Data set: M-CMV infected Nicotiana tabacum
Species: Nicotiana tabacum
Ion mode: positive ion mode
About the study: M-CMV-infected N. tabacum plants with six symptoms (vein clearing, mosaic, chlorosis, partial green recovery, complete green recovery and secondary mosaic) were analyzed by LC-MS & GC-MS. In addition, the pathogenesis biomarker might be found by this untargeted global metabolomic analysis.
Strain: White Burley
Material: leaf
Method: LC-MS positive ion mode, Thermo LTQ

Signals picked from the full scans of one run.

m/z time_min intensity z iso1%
462.4 3.32 3.6e4 - -
390.4 3.32 1.9e4 - -
243.1 3.32 1.6e4 - -
222.1 3.32 1.5e4 - -
313.2 3.32 1.4e4 - -
337.2 3.34 3.8e4 - -
82.4 3.34 1.9e4 - -
114.1 3.34 1.8e4 - -
493.0 3.34 1.4e4 - -
362.3 3.34 1.3e4 - -
302.2 3.34 6.9e4 - -
364.3 3.34 3.1e4 - -
254.2 3.34 2.8e4 - -
179.3 3.34 2.6e4 - -
174.1 3.34 2.5e4 - -
307.2 3.34 2.3e4 - -
436.4 3.34 2.1e4 - -
406.2 3.34 1.9e4 - -
300.4 3.34 1.5e4 - -
365.3 3.34 1.3e4 - -
688.3 3.35 6.1e4 1 36
704.1 3.35 3.5e4 1 48
86.3 3.35 3.1e4 - -
426.2 3.35 1.4e4 - -
710.5 3.35 1.4e4 - -
703.9 3.36 3.3e4 1 52
315.3 3.36 3.1e4 - -
295.1 3.36 2.3e4 - -
484.5 3.36 1.6e4 - -
520.5 3.37 3.0e4 - -
440.5 3.37 1.5e4 - -
564.4 3.38 4.7e4 1 34
295.7 3.38 4.3e4 - -
268.2 3.38 2.8e4 - -
233.2 3.38 1.8e4 - -
310.2 3.38 1.4e4 - -
853.7 3.39 3.4e4 1 62
343.3 3.39 3.4e4 - -
429.4 3.39 2.6e4 - -
229.1 3.39 2.4e4 - -
